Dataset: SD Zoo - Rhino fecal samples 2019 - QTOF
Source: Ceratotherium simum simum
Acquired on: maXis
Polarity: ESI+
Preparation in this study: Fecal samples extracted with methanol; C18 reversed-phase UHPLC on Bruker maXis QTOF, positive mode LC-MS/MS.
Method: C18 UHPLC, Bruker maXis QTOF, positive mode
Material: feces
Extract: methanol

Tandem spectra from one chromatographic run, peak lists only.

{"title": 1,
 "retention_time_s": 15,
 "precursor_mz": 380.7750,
 "mass_to_charge": [118.088, 130.086, 138.056, 148.062, 166.054, 166.084, 174.898, 182.085, 188.106, 194.080, 196.878, 198.875, 201.093, 204.016, 212.850, 214.850, 350.809, 378.172, 379.169],
 "i": [6, 11, 6, 6, 5, 5, 10, 8, 6, 5, 40, 11, 5, 6, 100, 11, 6, 5, 12]}

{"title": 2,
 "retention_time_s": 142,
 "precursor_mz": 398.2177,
 "mass_to_charge": [101.059, 107.087, 110.074, 175.030, 188.078, 223.121, 237.130, 241.084, 250.145, 298.167, 306.166, 336.179, 337.194, 338.195, 398.217],
 "i": [7, 4, 9, 7, 5, 20, 6, 5, 6, 10, 8, 6, 8, 8, 100]}

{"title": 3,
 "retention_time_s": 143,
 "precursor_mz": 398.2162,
 "mass_to_charge": [83.047, 134.063, 156.081, 161.064, 223.122, 224.123, 236.128, 237.135, 247.071, 250.148, 251.106, 278.176, 298.166, 299.167, 306.171, 308.187, 337.189, 338.191, 354.203, 381.219, 398.217],
 "i": [3, 3, 3, 3, 12, 4, 7, 3, 4, 6, 3, 4, 10, 3, 9, 3, 10, 5, 4, 3, 100]}

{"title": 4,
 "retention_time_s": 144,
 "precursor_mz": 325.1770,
 "mass_to_charge": [82.066, 101.062, 107.058, 110.072, 126.093, 128.071, 133.105, 143.075, 162.061, 174.063, 177.049, 178.057, 181.069, 189.098, 190.085, 206.103, 207.114, 208.117, 219.090, 219.112, 223.055, 225.065, 226.131, 233.085, 236.043, 268.077, 272.168, 280.165, 309.181, 323.103, 323.162, 325.175],
 "i": [7, 7, 10, 5, 5, 7, 5, 7, 4, 4, 5, 5, 7, 18, 7, 5, 100, 16, 5, 4, 14, 5, 4, 5, 4, 4, 4, 27, 6, 22, 5, 60]}

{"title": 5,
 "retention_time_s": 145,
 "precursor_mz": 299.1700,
 "mass_to_charge": [80.051, 84.045, 109.064, 110.098, 135.047, 136.072, 146.093, 154.085, 160.990, 164.082, 171.112, 173.099, 182.078, 184.131, 191.118, 193.100, 199.121, 213.134, 236.124, 284.185, 297.137, 297.174, 299.170],
 "i": [6, 5, 5, 6, 7, 9, 7, 6, 6, 5, 8, 6, 7, 6, 5, 9, 7, 10, 5, 8, 9, 12, 100]}

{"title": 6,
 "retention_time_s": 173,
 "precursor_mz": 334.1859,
 "mass_to_charge": [83.051, 93.069, 94.064, 100.040, 101.061, 107.051, 120.079, 123.045, 128.071, 134.097, 146.058, 158.095, 170.059, 172.112, 176.106, 184.133, 186.126, 193.099, 210.148, 211.150, 214.159, 215.160, 220.131, 224.167, 226.146, 228.159, 232.169, 233.172, 235.108, 252.158, 254.085, 256.152, 268.189, 270.164, 274.205, 332.222],
 "i": [4, 3, 5, 4, 8, 4, 7, 7, 6, 7, 4, 8, 3, 21, 5, 4, 17, 3, 12, 5, 26, 4, 3, 3, 5, 18, 16, 8, 5, 5, 4, 4, 6, 4, 7, 100]}

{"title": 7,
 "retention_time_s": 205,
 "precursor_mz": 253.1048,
 "mass_to_charge": [83.050, 105.071, 107.050, 107.086, 109.055, 122.062, 123.042, 127.076, 131.085, 133.102, 136.078, 138.017, 145.099, 147.117, 148.076, 149.084, 149.119, 150.087, 152.060, 152.105, 158.074, 159.081, 159.114, 164.077, 166.126, 167.083, 171.033, 177.102, 190.081, 205.095, 206.154, 207.157, 233.103, 234.150, 236.080, 236.128],
 "i": [4, 6, 5, 5, 5, 12, 6, 5, 5, 4, 5, 5, 6, 4, 21, 51, 6, 5, 4, 7, 6, 4, 4, 5, 8, 6, 5, 5, 5, 4, 100, 20, 5, 22, 11, 4]}

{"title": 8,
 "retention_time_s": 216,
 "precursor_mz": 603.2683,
 "mass_to_charge": [227.059, 228.063, 245.070, 246.074, 263.081, 264.084, 281.092, 415.164, 416.167, 417.168, 419.163, 433.176],
 "i": [24, 3, 38, 5, 54, 6, 3, 100, 20, 4, 2, 4]}

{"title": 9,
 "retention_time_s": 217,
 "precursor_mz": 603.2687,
 "mass_to_charge": [124.076, 227.059, 228.062, 245.070, 246.072, 249.063, 263.081, 264.083, 281.092, 397.157, 415.164, 416.166, 417.169, 419.162, 433.175],
 "i": [4, 29, 3, 45, 8, 2, 63, 8, 5, 2, 100, 19, 4, 3, 5]}

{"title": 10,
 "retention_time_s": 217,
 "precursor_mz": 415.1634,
 "mass_to_charge": [112.077, 116.071, 117.066, 120.080, 125.100, 126.091, 130.084, 147.078, 150.087, 153.024, 157.100, 158.117, 171.034, 189.044, 200.126, 205.088, 209.049, 211.095, 225.099, 227.059, 228.061, 229.058, 239.113, 245.069, 246.073, 263.079, 264.084, 267.110, 281.092, 282.087, 398.258, 412.255, 412.280, 413.210, 413.257, 415.159],
 "i": [4, 5, 5, 4, 4, 6, 3, 4, 3, 4, 4, 4, 5, 7, 5, 4, 19, 5, 5, 84, 8, 5, 4, 100, 8, 77, 5, 4, 7, 5, 5, 5, 5, 8, 15, 7]}

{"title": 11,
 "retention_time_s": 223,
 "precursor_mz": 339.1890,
 "mass_to_charge": [119.087, 124.076, 136.076, 137.079, 164.071, 165.073, 166.085, 182.081, 337.218],
 "i": [3, 3, 38, 3, 100, 10, 2, 13, 4]}

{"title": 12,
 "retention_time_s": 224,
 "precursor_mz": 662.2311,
 "mass_to_charge": [249.091, 253.086, 267.102, 268.105, 277.086, 285.112, 295.097, 296.100, 297.103, 313.107, 314.110],
 "i": [3, 3, 21, 4, 2, 3, 100, 20, 2, 11, 2]}

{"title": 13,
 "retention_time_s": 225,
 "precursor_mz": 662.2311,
 "mass_to_charge": [249.092, 253.085, 267.102, 268.105, 285.113, 295.097, 296.100, 297.103, 313.107, 314.110],
 "i": [4, 3, 21, 4, 2, 100, 19, 3, 11, 2]}

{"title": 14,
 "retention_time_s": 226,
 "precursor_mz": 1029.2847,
 "mass_to_charge": [341.117, 343.085, 369.064, 370.072, 375.078, 387.075, 388.080, 389.076, 391.063, 405.089, 655.183, 699.174, 700.181, 701.174, 701.305, 703.191],
 "i": [2, 3, 28, 6, 3, 100, 16, 4, 2, 4, 2, 92, 32, 9, 2, 3]}

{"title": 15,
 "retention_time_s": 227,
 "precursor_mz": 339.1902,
 "mass_to_charge": [91.054, 105.071, 107.089, 112.075, 122.057, 126.093, 131.085, 135.081, 135.115, 136.076, 139.070, 143.085, 145.065, 145.100, 163.079, 164.070, 165.073, 166.079, 180.101, 182.083, 189.108, 191.107, 221.128, 237.154, 320.184, 322.211, 337.213],
 "i": [2, 5, 2, 2, 3, 4, 2, 5, 2, 31, 2, 3, 2, 3, 3, 100, 6, 3, 3, 18, 3, 2, 2, 3, 2, 2, 2]}

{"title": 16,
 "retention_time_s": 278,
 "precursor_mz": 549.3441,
 "mass_to_charge": [227.154, 299.174, 300.183, 301.186, 302.193, 424.259, 425.264, 426.272, 546.348, 547.337, 549.343],
 "i": [2, 42, 100, 17, 3, 12, 22, 6, 2, 4, 31]}

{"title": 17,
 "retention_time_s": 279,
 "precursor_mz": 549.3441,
 "mass_to_charge": [285.162, 299.176, 300.184, 301.188, 424.260, 425.266, 426.270, 547.349, 549.342],
 "i": [2, 45, 100, 19, 10, 18, 7, 3, 30]}

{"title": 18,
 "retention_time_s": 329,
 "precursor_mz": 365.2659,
 "mass_to_charge": [119.085, 130.056, 164.082, 167.070, 178.126, 209.081, 237.109, 307.120, 320.218, 349.176, 363.177, 363.213, 363.253, 365.266],
 "i": [4, 4, 4, 4, 6, 5, 11, 4, 7, 5, 5, 6, 6, 100]}

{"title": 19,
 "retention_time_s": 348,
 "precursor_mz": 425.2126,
 "mass_to_charge": [95.087, 121.100, 133.101, 147.079, 147.116, 151.109, 155.012, 161.129, 179.068, 181.082, 185.135, 202.106, 209.077, 209.121, 237.112, 254.249, 285.243, 286.243, 425.211],
 "i": [10, 9, 5, 7, 6, 5, 16, 7, 12, 7, 6, 5, 7, 7, 11, 16, 100, 8, 13]}

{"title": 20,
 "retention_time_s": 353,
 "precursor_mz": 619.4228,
 "mass_to_charge": [125.990, 168.001, 204.975, 269.937, 274.932, 287.954, 289.942, 290.925, 291.941, 309.950, 311.946, 329.962, 331.954, 333.950, 351.963, 352.944, 353.959, 354.941, 371.972, 373.965, 393.971, 395.972, 411.985, 413.976, 415.973, 416.976, 433.986, 455.985, 457.990, 475.993, 477.991, 478.989, 540.007, 541.011, 558.018, 617.410],
 "i": [3, 3, 4, 4, 3, 3, 8, 4, 4, 4, 3, 4, 12, 4, 9, 3, 5, 3, 3, 5, 20, 4, 7, 13, 12, 3, 3, 20, 4, 24, 36, 5, 100, 7, 34, 3]}

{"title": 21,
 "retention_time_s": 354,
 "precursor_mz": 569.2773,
 "mass_to_charge": [123.079, 161.135, 163.111, 173.099, 173.134, 187.146, 189.126, 193.084, 198.087, 208.134, 209.082, 217.124, 231.179, 237.110, 275.204, 277.139, 323.150, 337.233, 483.179, 497.300, 508.248, 523.235, 524.235, 566.372, 567.227, 567.263, 567.321, 569.278],
 "i": [3, 3, 3, 2, 2, 2, 2, 3, 2, 3, 6, 3, 2, 3, 2, 3, 2, 2, 2, 2, 2, 3, 2, 3, 3, 6, 4, 100]}

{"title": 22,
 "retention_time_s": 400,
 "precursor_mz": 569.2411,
 "mass_to_charge": [105.070, 109.066, 123.044, 147.114, 151.075, 153.095, 193.083, 195.103, 209.080, 283.115, 295.116, 437.222, 446.247, 495.277, 505.257, 507.251, 509.215, 510.231, 523.270, 524.271, 525.256, 567.265, 567.367, 569.240],
 "i": [4, 3, 3, 3, 4, 3, 4, 4, 3, 3, 3, 3, 3, 5, 5, 3, 3, 4, 11, 4, 10, 13, 6, 100]}

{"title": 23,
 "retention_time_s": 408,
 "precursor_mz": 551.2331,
 "mass_to_charge": [123.042, 135.080, 145.103, 189.133, 211.095, 293.166, 309.132, 311.174, 479.240, 480.239, 492.212, 507.242, 508.246, 523.237, 524.233, 536.213, 551.232],
 "i": [3, 3, 3, 2, 2, 3, 2, 3, 5, 2, 3, 2, 2, 5, 2, 2, 100]}

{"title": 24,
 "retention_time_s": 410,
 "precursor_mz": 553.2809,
 "mass_to_charge": [121.060, 123.043, 124.074, 159.118, 193.081, 207.100, 251.125, 279.118, 291.162, 311.157, 421.203, 435.231, 449.237, 451.257, 453.269, 463.205, 465.199, 465.228, 467.246, 467.279, 477.197, 479.245, 492.218, 494.245, 495.270, 507.230, 520.272, 521.261, 522.264, 523.272, 524.278, 525.279, 535.278, 551.232, 551.366, 553.281],
 "i": [2, 4, 2, 1, 2, 2, 1, 2, 2, 2, 2, 1, 3, 2, 2, 2, 1, 3, 1, 1, 2, 3, 4, 2, 3, 2, 2, 3, 3, 22, 10, 6, 2, 35, 3, 100]}

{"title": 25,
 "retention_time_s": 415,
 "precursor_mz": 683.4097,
 "mass_to_charge": [137.058, 159.047, 181.086, 197.081, 237.109, 326.159, 369.181, 425.218, 644.378, 681.416, 683.412],
 "i": [5, 4, 5, 4, 4, 3, 6, 4, 4, 8, 100]}

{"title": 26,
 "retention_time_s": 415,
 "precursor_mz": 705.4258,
 "mass_to_charge": [153.053, 177.094, 329.150, 381.189, 407.209, 705.421],
 "i": [4, 5, 5, 4, 4, 100]}

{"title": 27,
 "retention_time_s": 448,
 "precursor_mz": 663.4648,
 "mass_to_charge": [121.063, 164.120, 197.082, 661.382, 661.425, 663.469],
 "i": [4, 3, 4, 4, 6, 100]}

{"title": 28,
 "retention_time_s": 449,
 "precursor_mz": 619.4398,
 "mass_to_charge": [237.115, 248.921, 248.982, 269.935, 274.935, 287.946, 288.937, 289.941, 290.930, 311.947, 329.962, 331.952, 333.947, 336.952, 349.968, 351.961, 352.948, 353.955, 354.941, 373.965, 393.972, 395.971, 413.980, 415.975, 416.973, 455.990, 457.984, 475.993, 477.988, 478.997, 539.918, 540.005, 541.015, 558.015, 559.019, 619.440],
 "i": [3, 3, 6, 7, 4, 7, 3, 7, 6, 5, 5, 14, 4, 3, 4, 10, 4, 5, 5, 4, 24, 3, 12, 11, 4, 19, 7, 22, 35, 4, 3, 100, 7, 36, 4, 94]}

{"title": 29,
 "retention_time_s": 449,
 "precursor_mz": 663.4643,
 "mass_to_charge": [181.086, 195.090, 305.139, 661.414, 663.467],
 "i": [5, 5, 5, 8, 100]}

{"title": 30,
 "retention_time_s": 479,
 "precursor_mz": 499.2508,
 "mass_to_charge": [123.041, 123.080, 137.062, 179.069, 193.083, 195.100, 197.079, 209.081, 221.116, 223.095, 237.108, 255.117, 277.136, 309.161, 313.158, 369.184, 441.220, 442.218, 497.280, 497.365],
 "i": [8, 5, 6, 6, 6, 7, 5, 6, 4, 4, 12, 5, 4, 6, 4, 4, 28, 13, 100, 5]}

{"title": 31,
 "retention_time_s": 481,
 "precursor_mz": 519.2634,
 "mass_to_charge": [123.039, 147.083, 181.083, 235.136, 237.104, 251.046, 253.104, 267.105, 295.155, 307.110, 308.111, 363.180, 419.229, 433.203, 449.275, 462.243, 493.259, 517.291, 517.375, 519.262],
 "i": [4, 2, 3, 2, 3, 4, 3, 2, 3, 10, 2, 4, 3, 3, 5, 5, 5, 2, 2, 100]}

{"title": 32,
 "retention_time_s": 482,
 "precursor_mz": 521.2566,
 "mass_to_charge": [153.052, 235.094, 237.112, 251.127, 281.135, 347.194, 353.186, 433.190, 448.223, 449.273, 461.239, 462.245, 463.247, 478.246, 492.228, 493.265, 506.232, 519.263, 519.393, 521.256],
 "i": [1, 1, 2, 1, 1, 1, 1, 1, 1, 2, 1, 5, 2, 1, 1, 5, 1, 32, 1, 100]}

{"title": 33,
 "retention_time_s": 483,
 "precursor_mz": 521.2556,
 "mass_to_charge": [123.040, 180.076, 195.096, 223.092, 291.155, 293.134, 359.151, 433.203, 433.234, 435.253, 447.215, 449.223, 449.268, 450.287, 461.231, 462.246, 463.241, 493.264, 494.263, 506.243, 519.261, 519.361, 521.255],
 "i": [1, 1, 1, 1, 1, 2, 1, 1, 1, 1, 1, 1, 3, 1, 1, 6, 2, 4, 1, 1, 24, 2, 100]}

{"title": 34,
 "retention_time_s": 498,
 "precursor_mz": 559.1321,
 "mass_to_charge": [123.042, 137.056, 181.083, 183.064, 193.082, 195.101, 197.078, 223.094, 225.053, 227.043, 237.110, 238.109, 253.108, 271.122, 295.152, 301.210, 309.174, 311.146, 327.145, 356.071, 557.293, 557.386, 559.131],
 "i": [11, 8, 7, 4, 8, 7, 11, 7, 6, 5, 7, 6, 4, 4, 6, 8, 4, 8, 5, 5, 5, 4, 100]}

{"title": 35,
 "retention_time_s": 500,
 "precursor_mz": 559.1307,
 "mass_to_charge": [123.044, 137.054, 165.052, 181.086, 195.102, 197.081, 209.082, 221.112, 223.067, 223.101, 225.060, 226.952, 235.094, 295.160, 296.122, 355.069, 358.074, 557.292, 559.132],
 "i": [3, 3, 6, 4, 3, 5, 4, 4, 3, 3, 4, 3, 3, 5, 3, 3, 3, 5, 100]}

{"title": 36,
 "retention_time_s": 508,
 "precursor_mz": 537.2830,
 "mass_to_charge": [101.058, 123.042, 135.080, 153.052, 179.068, 193.088, 195.101, 209.079, 221.113, 237.110, 251.128, 295.157, 363.172, 409.228, 509.285, 535.211, 535.271, 535.366, 537.287],
 "i": [6, 7, 6, 6, 8, 6, 6, 5, 6, 12, 7, 7, 6, 8, 7, 7, 59, 6, 100]}

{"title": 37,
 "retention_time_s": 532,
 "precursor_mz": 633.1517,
 "mass_to_charge": [123.043, 138.065, 153.051, 173.055, 181.081, 194.087, 195.099, 209.082, 209.113, 235.127, 237.108, 251.128, 291.154, 295.153, 299.074, 301.061, 305.169, 325.161, 329.156, 339.183, 355.070, 357.070, 379.170, 385.179, 409.220, 463.262, 631.326, 631.427, 633.152],
 "i": [13, 5, 4, 4, 5, 4, 7, 6, 4, 4, 7, 7, 4, 4, 4, 4, 4, 5, 8, 5, 5, 4, 4, 6, 4, 4, 5, 4, 100]}

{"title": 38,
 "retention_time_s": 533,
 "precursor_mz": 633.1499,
 "mass_to_charge": [123.041, 137.056, 177.125, 181.083, 184.888, 197.074, 205.045, 209.079, 224.096, 225.044, 237.112, 255.117, 269.132, 286.010, 299.069, 300.064, 307.158, 323.147, 327.180, 355.075, 357.066, 383.207, 631.495, 633.149],
 "i": [5, 2, 2, 5, 2, 2, 2, 2, 2, 3, 3, 2, 2, 2, 2, 2, 2, 2, 2, 2, 6, 2, 2, 100]}

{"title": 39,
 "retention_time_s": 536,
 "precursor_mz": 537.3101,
 "mass_to_charge": [123.042, 137.060, 181.084, 184.888, 195.099, 197.079, 209.078, 237.110, 251.129, 279.121, 282.275, 291.120, 293.137, 307.120, 309.134, 311.294, 319.190, 481.281, 535.269, 537.310],
 "i": [13, 6, 6, 11, 13, 6, 7, 13, 6, 4, 10, 5, 4, 6, 4, 4, 5, 5, 11, 100]}

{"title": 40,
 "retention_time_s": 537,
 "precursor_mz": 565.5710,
 "mass_to_charge": [97.063, 123.042, 125.019, 132.986, 181.082, 193.086, 206.095, 209.075, 237.111, 281.291, 282.280, 283.282, 284.289, 293.137, 295.146, 299.304, 309.326, 310.311, 311.311, 321.172, 327.334, 361.161, 475.317, 563.270, 563.339, 565.572],
 "i": [6, 7, 5, 5, 9, 8, 5, 10, 6, 13, 100, 22, 7, 5, 9, 14, 7, 92, 19, 8, 20, 7, 5, 5, 8, 10]}
